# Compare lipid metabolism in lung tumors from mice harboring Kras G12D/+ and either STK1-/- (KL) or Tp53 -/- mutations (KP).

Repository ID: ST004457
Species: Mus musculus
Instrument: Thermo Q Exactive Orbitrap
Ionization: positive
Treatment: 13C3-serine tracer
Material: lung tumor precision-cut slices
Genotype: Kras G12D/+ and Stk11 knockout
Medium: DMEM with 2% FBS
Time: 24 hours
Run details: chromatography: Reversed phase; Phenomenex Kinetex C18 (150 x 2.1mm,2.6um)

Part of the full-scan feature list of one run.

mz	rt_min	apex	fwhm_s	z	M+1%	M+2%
311.258	5.99	1.3e6	6	1	21	-
365.136	6.00	7.2e5	6	1	22	-
616.463	6.01	3.7e6	5	1	30	6
437.374	6.01	1.5e6	5	1	27	-
341.305	6.01	8.8e5	23	-	-	-
343.154	6.01	8.4e5	7	1	24	-
277.237	6.01	1.6e6	6	1	14	-
269.247	6.02	1.5e6	6	1	20	-
274.274	6.03	1.4e6	7	1	15	-
396.332	6.03	8.1e5	8	1	17	-
489.298	6.03	6.2e5	5	-	-	-
288.253	6.04	1.9e6	5	1	16	-
335.165	6.04	1.5e6	6	1	21	-
299.258	6.04	1.1e6	28	1	20	-
490.293	6.05	4.8e6	5	1	29	3
572.437	6.05	3.8e6	5	1	32	5
466.293	6.05	1.2e6	9	1	23	-
357.147	6.05	1.2e6	7	1	18	5
297.242	6.05	6.6e5	23	1	20	-
440.268	6.09	7.0e5	5	1	19	-
528.411	6.10	3.9e6	5	1	27	4
747.427	6.11	1.0e6	7	2	77	-
465.261	6.11	7.2e5	6	1	27	-
483.272	6.11	7.0e5	6	1	24	-
307.263	6.12	1.2e6	6	1	25	-
396.311	6.12	6.0e5	5	1	24	-
304.290	6.13	9.6e5	6	-	-	-
492.308	6.14	1.1e6	5	1	26	-
564.319	6.14	1.0e6	5	1	22	-
586.301	6.14	8.6e5	5	1	22	-
546.308	6.15	2.5e6	5	1	25	5
484.384	6.15	4.0e6	5	1	26	6
618.348	6.16	6.2e6	6	2	68	-
489.298	6.16	3.6e6	6	1	22	3
511.280	6.16	6.6e5	6	1	22	-
291.253	6.17	7.8e5	9	1	16	-
506.311	6.18	7.1e5	5	1	27	-
355.224	6.20	2.8e6	5	1	19	-
354.231	6.20	1.1e6	5	1	14	49
417.336	6.21	2.1e6	5	1	31	5
331.263	6.21	1.2e6	5	1	27	-
280.263	6.21	6.4e5	6	1	17	-
421.232	6.22	5.9e6	5	1	18	3
440.358	6.22	3.9e6	6	1	21	3
299.162	6.22	3.0e6	5	1	12	-
533.336	6.22	8.4e5	5	1	23	-
458.299	6.22	7.1e5	4	1	24	-
337.273	6.22	4.4e6	6	1	21	2
289.154	6.22	1.8e6	6	1	13	-
531.269	6.22	1.4e6	5	1	25	-
437.206	6.22	6.1e5	5	1	22	-
361.222	6.23	4.9e6	6	1	19	-
509.287	6.23	1.6e6	5	1	25	-
259.154	6.23	1.1e6	6	1	12	-
296.258	6.23	6.0e5	6	1	18	-
313.143	6.25	2.2e6	5	1	22	-
361.273	6.25	1.8e6	6	1	25	-
383.204	6.25	1.2e6	6	1	21	-
498.285	6.25	1.2e6	5	1	25	-
597.303	6.25	9.0e5	5	1	30	-
335.125	6.25	8.8e5	6	1	23	-
667.285	6.25	8.8e5	5	1	35	-
533.287	6.25	6.0e5	5	-	-	-
603.293	6.26	2.9e6	5	1	34	6
476.303	6.26	2.4e6	5	1	20	-
458.292	6.26	2.4e6	5	1	22	-
385.273	6.26	2.3e6	5	1	26	3
627.292	6.26	2.0e6	5	1	36	7
621.303	6.26	1.9e6	5	1	29	6
579.292	6.26	1.5e6	6	1	27	-
304.289	6.26	1.2e6	5	1	16	-
643.285	6.26	1.2e6	5	1	29	-
440.282	6.26	1.0e6	5	1	24	-
645.303	6.26	1.0e6	5	1	33	-
718.531	6.27	1.1e6	5	1	37	8
492.308	6.28	4.2e6	6	1	25	3
396.332	6.28	3.1e6	5	1	18	-
522.282	6.28	8.5e5	6	1	34	-
339.157	6.28	7.4e5	5	1	15	-
379.305	6.28	6.9e5	5	1	25	-
546.282	6.29	2.0e6	6	1	34	6
570.282	6.29	1.5e6	6	1	37	12
474.309	6.29	6.9e5	5	1	22	-
573.292	6.29	6.8e5	6	1	25	-
330.264	6.29	6.6e5	6	1	14	-
298.347	6.29	7.5e6	9	1	22	2
490.290	6.29	4.6e6	5	1	21	-
281.247	6.29	6.5e5	15	-	-	-
279.159	6.30	7.3e6	6	1	17	-
301.141	6.30	3.6e6	6	1	18	-
273.185	6.31	3.5e6	7	1	18	-
674.504	6.32	1.9e6	5	1	35	9
339.289	6.32	1.6e6	6	1	18	-
385.306	6.32	9.2e5	5	1	24	-
596.356	6.33	2.1e6	5	1	30	6
434.236	6.33	7.5e5	5	1	40	-
573.303	6.33	6.5e5	5	-	-	-
349.180	6.34	1.1e6	8	1	22	-
335.279	6.35	1.8e6	6	1	17	-
352.305	6.35	1.3e6	6	1	18	-
539.277	6.36	4.6e6	5	1	29	5
557.287	6.36	4.1e6	5	1	28	6
509.287	6.36	3.9e6	5	1	25	5
491.276	6.36	3.2e6	5	1	26	4
579.269	6.36	2.4e6	6	1	29	5
515.276	6.36	1.7e6	5	1	27	4
533.287	6.36	1.5e6	5	1	29	-
473.266	6.36	1.2e6	5	1	26	-
521.266	6.36	6.3e5	5	1	26	-
630.478	6.37	3.1e6	5	1	29	7
610.371	6.37	1.8e6	5	1	28	9
531.269	6.37	1.7e6	5	1	27	-
741.646	6.37	7.8e5	4	1	52	-
555.269	6.37	7.7e5	5	1	29	-
393.308	6.39	7.8e6	7	1	23	4
430.375	6.39	1.7e6	7	1	24	4
409.282	6.41	8.7e5	6	1	21	8
355.284	6.42	7.2e5	34	-	-	-
420.310	6.42	1.3e6	5	1	27	-
308.279	6.42	7.2e5	6	1	20	13
586.452	6.43	4.1e6	5	1	28	5
291.253	6.43	2.5e6	6	1	15	-
542.324	6.44	4.1e6	5	1	30	6
416.337	6.45	4.7e6	6	1	21	2
507.268	6.45	1.4e6	5	1	19	-
485.287	6.45	1.0e6	5	1	23	19
722.504	6.45	1.0e6	6	1	34	7
446.326	6.45	6.9e5	5	1	34	12
467.278	6.45	6.8e5	4	-	-	-
313.273	6.46	6.0e6	6	1	19	2
506.264	6.46	1.9e6	5	-	-	-
527.357	6.47	1.4e6	5	1	25	-
299.305	6.47	1.1e6	9	-	-	-
718.400	6.48	4.9e6	7	2	82	-
573.303	6.49	4.5e6	5	1	24	6
542.426	6.49	3.8e6	5	1	28	5
655.316	6.49	1.1e6	5	1	32	10
595.285	6.49	2.3e6	5	1	28	6
276.290	6.51	2.4e6	5	1	17	-
356.246	6.51	1.2e6	5	1	18	-
678.478	6.51	1.1e6	6	1	40	14
498.282	6.52	1.8e6	6	1	32	54
638.402	6.52	1.1e6	5	1	38	7
281.245	6.52	9.1e5	4	-	-	-
501.292	6.52	6.9e5	6	1	18	-
496.330	6.53	3.0e6	7	-	-	-
426.261	6.55	2.4e6	5	1	22	4
498.399	6.56	3.4e6	5	1	28	5
532.280	6.56	8.3e5	6	-	-	-
524.298	6.56	1.4e6	6	-	-	-
634.452	6.57	1.2e6	6	1	35	11
298.274	6.57	1.1e6	10	-	-	-
280.263	6.57	9.3e5	10	1	20	-
564.306	6.59	1.4e6	5	1	34	7
313.273	6.61	7.0e6	6	1	21	2
383.246	6.61	2.7e6	5	1	17	-
584.473	6.61	1.2e6	5	1	30	-
405.228	6.61	9.1e5	6	1	21	-
507.269	6.62	5.4e6	5	1	26	3
449.266	6.62	5.0e6	5	1	24	4
303.289	6.62	3.6e6	5	1	18	2
320.316	6.62	2.3e6	5	1	18	-
540.447	6.62	2.3e6	5	1	27	5
452.277	6.62	2.2e6	6	1	21	4
400.272	6.62	1.2e6	5	1	18	-
518.324	6.63	4.0e6	7	1	27	6
454.373	6.63	3.3e6	5	1	23	5
620.403	6.63	8.2e5	5	1	27	-
496.420	6.63	3.1e6	5	1	27	4
652.418	6.63	1.9e6	5	1	34	8
347.315	6.64	3.7e6	5	1	22	-
339.289	6.64	3.6e6	6	1	22	2
452.394	6.64	3.2e6	5	1	23	3
532.351	6.64	3.2e6	5	1	25	4
449.254	6.64	1.6e6	4	1	22	4
590.426	6.64	1.4e6	6	1	31	-
576.377	6.64	1.2e6	5	1	26	-
511.303	6.64	8.7e5	5	1	28	-
488.325	6.65	5.1e6	5	1	23	4
364.342	6.65	4.5e6	5	1	22	2
444.299	6.65	3.5e6	5	1	22	4
408.368	6.65	3.4e6	5	1	25	-
391.341	6.65	1.5e6	5	1	24	-
493.281	6.65	1.1e6	4	-	-	-
457.350	6.65	7.9e5	5	1	25	-
351.298	6.66	9.7e5	6	1	17	16
500.276	6.67	3.4e6	5	1	25	5
581.308	6.67	1.9e6	5	1	28	6
386.326	6.67	9.5e5	6	1	25	-
599.319	6.68	8.9e5	5	1	38	-
655.315	6.69	6.7e5	5	1	35	-
482.324	6.70	5.0e6	6	1	29	4
487.356	6.70	3.5e6	5	1	25	4
410.347	6.70	2.6e6	5	1	21	-
546.400	6.71	1.6e6	6	1	27	6
524.298	6.72	3.4e6	6	1	26	6
553.372	6.72	1.7e6	8	-	-	-
361.222	6.72	6.2e5	5	1	23	-
403.232	6.73	3.1e6	5	1	22	-
532.280	6.73	2.3e6	8	-	-	-
329.159	6.73	1.2e6	5	1	19	-
517.329	6.73	8.2e5	6	-	-	-
442.352	6.74	8.8e5	7	1	26	-
688.416	6.76	2.3e6	5	1	33	8
397.331	6.77	9.1e5	14	1	23	-
644.494	6.77	6.7e5	6	1	39	-
474.259	6.78	1.3e6	6	1	24	-
445.308	6.78	1.1e6	5	1	22	-
349.295	6.79	1.4e6	5	1	19	-
366.321	6.79	1.3e6	5	1	18	13
511.303	6.80	3.5e6	6	1	27	5
493.293	6.80	3.1e6	5	-	-	-
533.284	6.80	1.9e6	5	1	24	4
502.373	6.80	1.3e6	7	1	32	-
475.282	6.82	1.2e6	5	1	24	-
559.324	6.83	2.1e6	5	1	26	6
332.321	6.83	1.5e6	6	1	23	-
558.295	6.83	9.7e5	5	1	30	-
313.321	6.84	3.0e6	13	1	19	-
600.468	6.84	1.0e6	5	1	32	-
579.388	6.84	6.8e5	5	1	29	-
472.342	6.85	8.0e5	6	1	34	-
614.332	6.86	9.4e5	5	1	27	-
566.322	6.87	6.6e6	6	1	31	-
590.321	6.87	4.8e6	6	1	32	6
448.342	6.87	4.2e6	5	1	27	4
454.329	6.87	4.1e6	5	1	22	3
574.339	6.87	3.3e6	5	1	25	5
592.350	6.87	1.6e6	5	1	31	6
458.347	6.88	9.0e5	6	1	30	-
486.349	6.88	7.9e5	5	-	-	-
393.240	6.88	7.6e5	13	1	21	-
476.312	6.88	6.0e5	5	1	22	-
509.337	6.89	3.2e6	6	1	24	4
504.306	6.90	2.8e6	5	1	22	4
305.268	6.90	1.8e6	5	1	16	-
322.295	6.90	6.2e5	5	1	17	-
517.330	6.90	5.1e6	6	1	23	4
539.312	6.90	8.1e5	6	1	25	-
320.258	6.90	7.9e5	5	1	21	-
556.442	6.92	1.4e6	5	1	27	5
478.293	6.93	7.5e6	5	1	25	4
500.275	6.93	1.0e6	5	1	27	-
284.295	6.93	8.2e5	8	1	17	-
357.331	6.94	1.9e6	5	1	21	-
508.340	6.94	1.1e6	6	-	-	-
548.274	6.95	1.5e6	5	1	30	10
382.262	6.95	1.3e6	5	1	19	-
361.273	6.95	7.6e5	5	1	23	-
524.274	6.96	2.3e6	4	1	29	-
412.282	6.96	6.2e5	6	1	26	-
445.308	6.97	6.3e6	5	1	20	3
410.266	6.97	1.6e6	6	1	21	-
348.274	6.97	1.1e6	5	1	17	-
467.290	6.97	8.2e5	5	1	21	-
311.294	6.97	2.8e6	5	1	23	-
413.348	6.97	6.7e5	4	1	23	-
526.315	6.99	1.2e6	5	1	27	-
504.334	7.00	3.8e6	5	1	28	4
486.323	7.00	3.8e6	5	1	23	4
512.416	7.00	1.9e6	5	1	26	6
332.320	7.00	1.6e6	5	1	20	12
468.313	7.00	1.3e6	4	1	24	-
261.242	7.00	1.1e6	5	1	18	-
579.387	7.01	1.2e6	7	1	35	-
606.295	7.01	1.0e6	6	1	31	-
627.387	7.01	8.3e5	6	1	32	-
558.295	7.02	1.6e6	7	1	31	7
582.295	7.03	1.2e6	6	1	31	8
603.387	7.04	9.2e5	6	1	33	9
468.389	7.08	2.2e6	5	1	24	5
356.315	7.08	8.1e5	4	1	22	-
548.274	7.09	2.2e6	6	1	31	6
500.274	7.09	1.1e6	7	1	30	-
570.355	7.10	2.2e6	5	1	35	7
474.357	7.10	1.0e6	5	1	28	-
624.386	7.10	7.7e5	5	1	36	-
694.465	7.10	6.6e5	5	1	31	-
524.274	7.11	2.5e6	8	1	27	-
480.345	7.11	7.7e5	7	1	26	-
422.323	7.11	2.4e6	7	1	26	-
508.339	7.14	2.1e6	8	1	30	-
478.329	7.14	1.5e6	6	1	29	6
555.388	7.16	2.0e6	8	1	27	-
638.402	7.16	1.0e6	6	1	39	-
377.235	7.16	9.4e5	6	1	24	-
515.313	7.16	6.9e5	5	2	50	-
424.363	7.17	2.1e6	6	1	27	-
546.355	7.19	3.0e6	6	1	28	7
528.308	7.20	1.1e6	5	1	32	-
313.273	7.22	3.6e6	7	1	19	-
289.323	7.22	2.7e6	8	1	20	-
307.333	7.23	3.3e6	8	1	19	-
476.274	7.23	3.1e6	5	1	19	-
300.289	7.24	6.8e6	7	1	22	6
282.279	7.24	6.5e6	8	1	20	5
580.360	7.24	3.8e6	5	1	27	5
634.369	7.24	9.1e5	4	1	31	-
322.271	7.25	7.1e5	6	1	23	-
329.247	7.26	3.3e6	5	1	25	-
421.340	7.26	2.6e6	4	1	22	10
373.211	7.26	1.9e6	4	1	24	-
381.335	7.26	9.9e5	6	1	27	-
367.203	7.26	9.3e5	4	1	25	13
648.384	7.26	9.2e5	5	1	34	-
402.357	7.26	9.1e5	5	1	19	-
367.194	7.26	8.1e5	4	1	26	14
296.295	7.26	7.4e5	4	1	21	-
594.376	7.27	5.1e6	5	1	30	6
380.337	7.27	1.8e6	4	-	-	-
592.337	7.27	1.8e6	3	1	33	8
363.310	7.27	1.6e6	5	1	22	-
623.316	7.27	1.5e6	3	1	29	-
341.305	7.27	1.4e6	7	1	25	-
258.279	7.27	1.2e6	5	1	17	-
336.326	7.27	9.5e5	8	1	25	-
583.323	7.28	6.2e6	5	1	30	5
601.334	7.28	3.4e6	4	1	28	6
285.242	7.28	1.4e6	6	1	17	-
600.324	7.31	6.8e5	11	-	-	-
526.313	7.31	6.0e6	7	1	32	9
515.313	7.32	1.9e6	7	2	46	-
529.323	7.32	1.3e6	7	-	-	-
524.333	7.32	6.4e5	6	-	-	-
594.307	7.34	7.7e5	7	-	-	-
478.329	7.35	2.2e6	6	1	31	10
404.315	7.35	2.0e6	6	1	34	-
322.274	7.38	1.7e6	5	1	22	-
546.355	7.38	4.3e6	7	1	31	-
528.308	7.38	2.8e6	6	1	30	10
535.299	7.38	1.5e6	9	1	22	-
370.331	7.38	1.3e6	6	1	36	-
319.284	7.39	1.6e6	5	1	18	-
482.324	7.39	6.3e5	6	-	-	-
534.295	7.41	4.8e6	12	-	-	-
315.174	7.41	2.0e6	5	1	25	-
513.318	7.41	1.8e6	5	1	32	-
336.311	7.41	8.1e5	6	1	31	-
327.229	7.41	6.2e5	5	1	19	-
336.326	7.42	3.2e6	7	1	24	-
495.310	7.42	1.5e6	6	-	-	-
444.368	7.42	1.3e6	12	-	-	-
492.325	7.42	8.2e5	5	-	-	-
475.297	7.43	2.2e6	5	1	31	30
436.282	7.45	2.8e6	5	1	21	4
285.242	7.45	7.1e6	5	1	16	1
476.275	7.45	6.3e6	7	1	24	5
303.253	7.45	4.1e6	6	1	21	-
555.388	7.45	2.4e6	8	1	28	-
680.450	7.45	9.9e5	6	1	45	18
506.360	7.45	7.1e5	6	1	21	-
325.235	7.46	2.2e6	6	1	18	-
622.407	7.46	1.7e6	11	1	36	9
516.357	7.46	6.4e5	5	1	30	-
480.308	7.48	6.2e6	6	1	24	5
504.308	7.48	1.7e6	6	1	29	-
305.315	7.48	7.4e5	7	-	-	-
339.289	7.48	6.3e5	7	-	-	-
302.305	7.49	3.7e6	9	-	-	-
409.331	7.49	3.5e6	5	1	27	-
309.349	7.49	3.1e6	10	-	-	-
303.309	7.49	2.6e6	9	-	-	-
408.324	7.50	1.9e6	6	-	-	-
304.312	7.51	4.0e6	9	-	-	-
339.326	7.51	1.1e6	6	1	25	-
500.372	7.51	8.0e5	6	1	35	-
275.258	7.52	1.7e6	5	1	16	-
360.362	7.53	2.8e6	10	1	27	3
636.423	7.54	1.4e6	11	1	34	-
377.268	7.55	1.1e6	5	1	23	-
430.331	7.55	7.1e5	5	1	32	-
462.298	7.56	1.4e6	5	1	24	-
411.369	7.56	9.3e5	6	1	23	-
399.250	7.56	7.8e5	7	1	25	-
353.268	7.56	7.5e5	8	1	21	-
374.303	7.57	1.3e6	6	1	24	-
538.350	7.57	7.6e5	6	1	38	-
482.405	7.57	6.1e5	5	1	26	-
572.371	7.58	1.7e6	6	1	32	9
694.465	7.59	2.9e6	5	1	35	8
560.311	7.59	1.7e6	6	1	26	8
581.403	7.59	1.2e6	6	1	32	-
716.447	7.59	7.2e5	10	1	42	-
515.387	7.59	6.7e6	6	1	27	4
638.439	7.59	1.4e6	5	1	35	6
476.373	7.59	6.4e5	6	1	30	-
414.358	7.60	1.3e6	6	1	28	-
417.336	7.62	2.0e6	6	1	28	-
344.262	7.62	1.4e6	13	1	20	6
286.310	7.63	6.2e6	10	1	19	-
399.326	7.63	1.1e6	5	1	27	-
250.086	7.63	7.1e5	5	1	19	-
435.347	7.63	6.0e5	5	1	37	-
379.238	7.64	1.7e6	5	1	28	-
362.211	7.64	6.7e5	5	1	29	-
255.232	7.65	8.3e5	10	1	20	-
510.356	7.66	3.9e6	9	1	26	5
468.325	7.67	6.7e5	6	1	22	-
375.227	7.67	6.7e5	4	1	21	-
650.439	7.68	7.0e6	12	1	36	8
